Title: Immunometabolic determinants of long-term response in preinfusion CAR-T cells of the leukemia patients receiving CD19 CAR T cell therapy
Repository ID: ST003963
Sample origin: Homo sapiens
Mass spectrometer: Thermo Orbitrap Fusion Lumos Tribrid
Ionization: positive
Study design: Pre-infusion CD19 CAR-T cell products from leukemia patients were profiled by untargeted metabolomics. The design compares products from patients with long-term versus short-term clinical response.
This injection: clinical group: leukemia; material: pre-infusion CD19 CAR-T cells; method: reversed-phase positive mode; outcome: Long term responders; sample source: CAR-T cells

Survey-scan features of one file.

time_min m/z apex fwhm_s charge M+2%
11.89 921.824 5.1e5 8 1 -
11.89 926.836 4.5e5 14 1 44
11.89 971.867 3.6e5 13 1 -
11.89 610.624 3.1e5 6 - -
11.89 837.620 3.0e5 12 - -
11.89 935.810 1.9e5 9 - -
11.89 716.523 1.6e5 13 - -
11.90 923.838 5.7e5 8 1 -
11.90 936.860 3.5e5 9 - -
11.91 357.147 1.1e6 6 1 -
11.91 773.588 2.4e5 13 - -
11.91 371.163 1.9e5 6 - -
11.91 442.125 1.6e5 2 - -
11.92 766.538 1.4e6 9 1 -
11.92 124.052 5.5e5 28 - -
11.92 745.558 4.2e5 10 - -
11.92 860.667 3.3e5 7 1 -
11.92 538.164 3.1e5 19 - -
11.92 773.661 2.1e5 10 - -
11.92 599.504 1.9e5 8 - -
11.92 764.521 1.6e5 8 - -
11.93 720.554 4.8e5 13 - -
11.93 184.073 3.3e5 13 - -
11.93 762.505 2.5e5 9 - -
11.94 772.585 5.3e5 13 - -
11.94 801.724 2.6e5 11 - -
11.94 524.275 1.7e5 4 - -
11.94 175.954 1.7e5 5 - -
11.95 780.553 1.4e6 10 1 -
11.95 746.607 1.3e6 12 1 -
11.95 812.615 1.2e6 12 1 -
11.95 837.682 1.1e6 5 1 17
11.95 832.584 1.1e6 10 1 -
11.95 746.569 1.1e6 12 1 -
11.95 178.285 1.1e6 4 - -
11.95 754.536 1.1e6 8 1 -
11.95 605.550 1.0e6 9 1 -
11.95 811.669 1.0e6 11 1 -
11.95 828.552 9.9e5 7 1 -
11.95 802.727 9.3e5 12 - -
11.95 744.554 9.1e5 11 - -
11.95 790.536 9.1e5 9 1 -
11.95 785.654 8.6e5 11 1 -
11.95 706.538 8.5e5 11 - -
11.95 731.607 8.1e5 12 1 14
11.95 787.669 7.9e5 7 1 -
11.95 752.559 7.7e5 11 - -
11.95 759.638 7.6e5 11 - -
11.95 703.575 7.5e5 11 1 -
11.95 748.528 7.0e5 9 1 -
11.95 801.685 6.8e5 7 1 17
11.95 887.563 6.7e5 6 1 -
11.95 829.745 6.2e5 11 - -
11.95 610.184 5.9e5 22 1 48
11.95 836.615 5.8e5 11 - -
11.95 834.598 5.7e5 9 1 -
11.95 794.568 5.6e5 10 1 -
11.95 906.605 5.6e5 5 1 28
11.95 800.616 5.6e5 12 1 -
11.95 774.542 5.6e5 8 1 -
11.95 720.591 5.5e5 11 1 -
11.95 641.662 5.3e5 5 - -
11.95 740.523 5.1e5 9 1 -
11.95 835.666 5.1e5 7 1 -
11.95 856.584 5.1e5 7 1 -
11.95 796.582 4.2e5 10 1 -
11.95 770.509 4.1e5 10 1 -
11.95 838.631 4.0e5 12 - -
11.95 727.632 3.9e5 6 - -
11.95 730.539 3.8e5 12 1 -
11.95 772.621 3.6e5 12 - -
11.95 701.560 3.6e5 11 - -
11.95 718.539 3.2e5 10 1 -
11.95 796.524 3.1e5 7 1 -
11.95 625.519 3.0e5 9 - -
11.95 311.929 2.9e5 4 - -
11.95 750.541 2.9e5 11 - -
11.95 938.873 2.8e5 8 1 -
11.95 809.651 2.7e5 6 - -
11.95 932.712 2.7e5 4 - -
11.95 929.694 2.7e5 4 - -
11.95 611.626 2.5e5 11 - -
11.95 778.620 2.5e5 8 - -
11.95 908.716 2.4e5 4 - -
11.95 937.863 2.4e5 9 - -
11.95 496.340 2.3e5 9 - -
11.95 833.651 2.3e5 7 - -
11.95 202.089 2.3e5 6 - -
11.95 655.565 2.3e5 6 - -
11.95 522.356 2.2e5 14 - -
11.95 502.294 2.2e5 10 - -
11.95 754.569 2.2e5 6 - -
11.95 729.591 2.1e5 11 - -
11.95 852.682 1.9e5 9 - -
11.96 642.666 1.5e6 6 1 -
11.96 911.560 1.4e6 5 1 -
11.96 902.675 1.1e6 5 - -
11.96 612.628 9.8e5 9 - -
11.96 830.567 9.4e5 9 1 -
11.96 885.546 9.0e5 5 1 -
11.96 613.640 8.8e5 6 - -
11.96 243.942 8.5e5 6 - -
11.96 536.166 8.3e5 20 1 -
11.96 930.698 7.8e5 5 - -
11.96 933.543 6.3e5 5 1 -
11.96 814.631 5.5e5 12 1 -
11.96 924.657 5.3e5 4 - -
11.96 644.681 5.2e5 6 - -
11.96 935.558 4.8e5 4 1 -
11.96 852.731 4.6e5 8 1 -
11.96 859.530 4.5e5 4 1 -
11.96 952.680 4.4e5 5 - -
11.96 872.539 4.3e5 6 1 -
11.96 816.641 4.2e5 7 1 64
11.96 812.519 4.1e5 6 - -
11.96 778.536 4.1e5 8 - -
11.96 854.569 4.0e5 9 1 -
11.96 653.550 3.9e5 7 1 -
11.96 878.700 3.9e5 12 1 75
11.96 880.591 3.3e5 6 1 -
11.96 901.672 3.2e5 5 - -
11.96 828.736 3.2e5 10 - -
11.96 684.203 2.8e5 20 1 -
11.96 807.637 2.8e5 4 - -
11.96 824.645 2.7e5 4 - -
11.96 742.536 2.7e5 11 1 -
11.96 769.593 2.7e5 8 1 -
11.96 796.623 2.6e5 13 - -
11.96 379.917 2.5e5 5 - -
11.96 876.570 2.3e5 3 - -
11.96 781.620 2.2e5 6 - -
11.96 722.556 2.1e5 7 - -
11.96 651.535 2.1e5 4 - -
11.96 721.558 2.0e5 12 - -
11.96 863.564 2.0e5 5 1 -
11.96 800.713 1.9e5 11 - -
11.96 723.495 1.9e5 4 - -
11.96 425.135 1.8e5 4 - -
11.96 882.602 1.8e5 8 - -
11.96 923.653 1.7e5 3 - -
11.96 954.693 1.5e5 2 - -
11.96 846.627 1.5e5 4 - -
11.97 216.923 8.3e5 6 - -
11.97 904.591 6.1e5 6 1 -
11.97 447.904 3.3e5 5 - -
11.97 218.920 3.2e5 5 - -
11.98 130.159 1.2e6 6 - -
11.98 178.123 8.1e5 4 - -
11.98 931.528 7.9e5 5 1 -
11.98 850.554 5.5e5 5 1 24
11.98 907.528 4.0e5 4 1 -
11.98 147.113 3.0e5 37 - -
11.98 352.898 2.8e5 5 - -
11.98 925.743 2.7e5 6 - -
11.98 999.516 2.7e5 4 - -
11.98 881.512 2.5e5 6 - -
11.98 840.624 2.3e5 4 - -
11.98 992.644 2.0e5 2 - -
11.98 923.739 1.9e5 4 - -
11.98 1001.529 1.8e5 3 - -
11.99 242.926 1.4e6 3 - -
11.99 294.939 1.2e6 4 - -
11.99 566.889 1.0e6 3 - -
11.99 897.726 8.2e5 5 1 24
11.99 446.888 8.0e5 4 - -
11.99 186.222 7.5e5 3 - -
11.99 895.716 7.3e5 5 1 -
11.99 798.541 6.9e5 6 1 -
11.99 114.091 6.8e5 4 - -
11.99 634.876 5.9e5 2 - -
11.99 194.118 5.6e5 5 - -
11.99 378.900 5.1e5 4 - -
11.99 214.253 4.9e5 2 - -
11.99 420.885 4.6e5 4 - -
11.99 770.851 4.5e5 2 - -
11.99 838.838 4.4e5 2 - -
11.99 514.875 3.9e5 2 - -
11.99 488.873 3.4e5 4 - -
11.99 768.590 3.3e5 12 - -
11.99 138.091 3.2e5 69 - -
11.99 218.211 3.0e5 3 - -
11.99 729.647 3.0e5 8 - -
11.99 869.700 2.9e5 4 1 -
11.99 310.913 2.9e5 4 - -
11.99 772.524 2.7e5 9 1 -
11.99 142.159 2.3e5 2 - -
11.99 582.863 2.2e5 2 - -
11.99 728.521 1.9e5 8 - -
11.99 146.980 1.8e5 32 - -
11.99 136.112 1.8e5 3 - -
11.99 918.542 1.8e5 4 - -
11.99 779.540 1.8e5 8 - -
11.99 515.891 1.7e5 4 - -
11.99 921.731 1.6e5 3 - -
11.99 975.516 1.5e5 2 - -
12.00 540.890 1.0e6 3 - -
12.00 608.877 8.2e5 3 - -
12.00 702.864 7.4e5 3 - -
12.00 472.902 5.7e5 3 - -
12.00 820.525 5.2e5 5 1 33
12.00 144.982 4.1e5 34 - -
12.00 556.862 3.3e5 4 - -
12.00 624.850 3.0e5 3 - -
12.00 152.071 2.4e5 5 - -
12.00 692.836 2.2e5 3 - -
12.01 140.068 1.3e6 4 - -
12.01 178.286 7.9e5 2 - -
12.01 156.042 5.2e5 4 - -
12.01 794.607 2.7e5 11 - -
12.01 268.104 2.7e5 43 - -
12.01 704.523 2.1e5 12 - -
12.02 110.071 1.4e6 4 - -
12.02 122.071 1.3e6 3 - -
12.02 163.098 9.2e5 3 - -
12.02 112.087 7.0e5 6 - -
12.02 123.079 6.3e5 2 - -
12.02 179.093 6.1e5 2 - -
12.02 202.108 5.2e5 4 - -
12.02 136.087 4.9e5 4 - -
12.02 137.082 4.5e5 3 - -
12.02 165.113 4.1e5 4 - -
12.02 161.082 3.8e5 3 - -
12.02 166.097 3.5e5 2 - -
12.02 839.636 2.5e5 11 - -
12.02 178.109 2.1e5 3 - -
12.02 190.109 2.0e5 5 - -
12.02 134.071 2.0e5 4 - -
12.02 126.066 1.7e5 9 - -
12.02 165.077 1.5e5 5 - -
12.03 138.102 3.6e5 6 - -
12.03 306.894 2.6e5 5 - -
12.03 675.544 2.0e5 11 - -
12.03 177.113 1.8e5 3 - -
12.03 142.097 1.8e5 7 - -
12.03 139.098 1.5e5 7 - -
12.04 111.092 1.4e6 4 1 -
12.04 102.034 1.3e6 4 - -
12.04 100.510 9.1e5 2 - -
12.04 151.098 6.3e5 5 - -
12.04 288.922 5.1e5 2 - -
12.04 217.120 3.8e5 3 - -
12.04 192.124 3.3e5 4 - -
12.04 150.103 2.8e5 8 - -
12.04 152.047 2.3e5 13 - -
12.04 776.579 2.2e5 5 - -
12.04 238.907 2.1e5 4 - -
12.04 169.108 1.5e5 4 - -
12.05 140.996 1.5e6 4 - -
12.05 275.912 1.3e6 2 - -
12.05 110.009 1.2e6 3 1 -
12.05 128.019 1.1e6 3 - -
12.05 282.905 9.3e5 3 - -
12.05 153.113 7.8e5 6 - -
12.05 291.890 6.3e5 3 - -
12.05 142.991 5.8e5 4 - -
12.05 300.878 5.4e5 2 - -
12.05 161.969 5.4e5 3 - -
12.05 293.885 4.8e5 2 - -
12.05 220.935 4.7e5 3 - -
12.05 266.928 4.6e5 2 - -
12.05 369.925 4.3e5 2 - -
12.05 152.947 4.2e5 3 - -
12.05 116.972 4.1e5 4 - -
12.05 145.954 4.0e5 4 - -
12.05 259.936 4.0e5 2 - -
12.05 291.928 3.9e5 2 - -
12.05 155.129 3.7e5 6 - -
12.05 188.979 3.6e5 3 - -
12.05 138.027 3.6e5 3 - -
12.05 257.977 3.5e5 2 - -
12.05 128.082 3.4e5 5 - -
12.05 350.893 3.3e5 2 - -
12.05 125.038 3.2e5 4 - -
12.05 129.979 2.9e5 3 - -
12.05 302.873 2.7e5 2 - -
12.05 368.865 2.4e5 2 - -
12.05 100.024 2.4e5 2 - -
12.05 316.939 2.2e5 2 - -
12.05 171.006 2.2e5 4 - -
12.05 169.046 2.0e5 4 - -
12.05 163.965 2.0e5 2 - -
12.05 144.957 1.9e5 3 - -
12.05 130.097 1.9e5 7 - -
12.05 112.519 1.7e5 4 - -
12.05 277.910 1.7e5 2 - -
12.05 130.017 1.7e5 2 - -
12.05 142.984 1.5e5 3 - -
12.06 139.018 1.4e6 3 - -
12.06 143.959 9.2e5 4 - -
12.06 128.118 8.2e5 7 - -
12.06 111.522 7.2e5 4 - -
12.06 112.978 6.8e5 4 - -
12.06 207.017 6.6e5 3 - -
12.06 154.005 6.6e5 4 - -
12.06 403.875 5.8e5 2 - -
12.06 802.662 5.7e5 4 - -
12.06 143.981 5.2e5 4 - -
12.06 214.917 5.1e5 3 - -
12.06 113.017 5.1e5 4 - -
12.06 140.962 4.8e5 4 - -
12.06 165.991 4.4e5 4 - -
12.06 185.983 4.2e5 4 - -
12.06 800.648 4.0e5 5 - -
12.06 314.944 4.0e5 3 - -
12.06 181.988 4.0e5 3 - -
12.06 399.770 3.8e5 3 - -
12.06 140.986 3.6e5 4 - -
12.06 101.509 3.4e5 3 - -
12.06 232.928 3.4e5 3 - -
12.06 102.535 3.3e5 4 - -
12.06 209.013 3.1e5 3 - -
12.06 100.014 3.1e5 5 - -
12.06 332.916 2.5e5 2 - -
12.06 334.913 2.2e5 3 - -
12.06 138.980 2.2e5 4 - -
12.06 271.917 2.2e5 4 - -
12.06 830.683 2.0e5 9 - -
12.06 130.134 1.6e5 5 - -
12.06 167.986 1.6e5 2 - -
12.07 115.964 1.1e6 3 - -
12.07 165.983 8.8e5 8 - -
12.07 223.989 8.4e5 5 - -
12.07 156.991 5.4e5 4 - -
12.07 112.967 4.2e5 4 - -
12.07 100.011 4.0e5 4 - -
12.07 233.967 3.5e5 2 - -
12.07 117.959 3.5e5 4 - -
12.07 235.962 3.0e5 3 - -
12.07 111.519 2.7e5 4 - -
12.07 112.520 2.4e5 4 - -
12.07 158.986 2.3e5 4 - -
12.07 790.560 1.8e5 3 - -
12.07 190.979 1.7e5 5 - -
12.07 152.118 1.5e5 6 - -
12.07 354.932 1.5e5 7 - -
12.08 147.031 5.3e5 4 - -
12.08 486.452 5.2e5 4 - -
12.08 178.284 4.9e5 3 - -
12.08 195.993 4.6e5 5 - -
12.08 173.030 3.2e5 4 - -
12.08 126.972 2.1e5 67 - -
12.08 178.991 1.7e5 7 - -
12.08 124.964 1.6e5 4 - -
12.09 127.086 5.3e5 5 - -
12.09 150.014 3.4e5 4 - -
12.09 199.988 1.8e5 4 - -
12.10 158.003 1.2e6 4 - -
12.10 186.956 9.3e5 4 - -
12.10 123.079 7.5e5 2 - -
12.10 132.004 5.5e5 4 - -
12.10 110.020 3.1e5 6 - -
12.10 178.134 3.0e5 3 - -
12.10 125.082 2.7e5 5 - -
12.10 154.967 2.3e5 4 - -
12.11 113.964 9.7e5 4 - -
12.11 202.109 7.8e5 4 - -
12.11 161.082 3.8e5 4 - -
12.11 148.087 1.8e5 4 - -
12.11 152.082 1.5e5 7 - -
12.12 197.103 1.5e6 3 - -
12.12 163.098 1.4e6 4 1 -
12.12 125.084 1.1e6 3 - -
12.12 131.118 8.2e5 8 - -
12.12 139.074 7.3e5 2 - -
12.12 181.109 5.4e5 3 - -
12.12 167.093 4.8e5 4 - -
12.12 138.066 4.5e5 4 - -
12.12 164.118 3.9e5 3 - -
12.12 149.095 3.8e5 2 - -
12.12 121.063 3.4e5 4 - -
12.12 135.079 3.2e5 3 - -
12.12 176.106 3.2e5 3 - -
12.12 156.077 3.1e5 2 - -
12.12 154.097 2.8e5 8 - -
12.12 138.102 2.2e5 2 - -
12.12 112.050 1.9e5 8 - -
12.12 120.056 1.6e5 6 - -
12.13 815.700 8.3e5 2 1 -
12.13 484.437 5.6e5 2 - -
12.13 486.452 5.1e5 2 - -
12.13 166.097 3.8e5 4 - -
12.13 813.684 3.5e5 3 - -
12.13 733.558 2.8e5 3 - -
12.13 149.045 1.9e5 3 - -
12.13 801.659 1.8e5 3 - -
12.13 802.662 5.7e5 4 - -
12.13 627.535 4.7e5 3 - -
12.13 642.666 3.4e5 4 - -
12.14 122.096 9.8e5 9 - -
12.18 145.035 5.6e5 30 - -
12.18 178.283 2.2e5 3 - -
12.19 124.052 7.2e5 4 - -
12.19 130.008 4.1e5 6 - -
12.20 176.013 1.9e5 28 - -
12.21 113.107 3.1e5 4 - -
12.22 124.087 7.3e5 2 - -
12.31 130.008 4.3e5 5 - -
12.32 113.107 3.6e5 9 - -
12.33 124.087 4.8e5 2 - -
12.33 115.086 2.6e5 4 - -
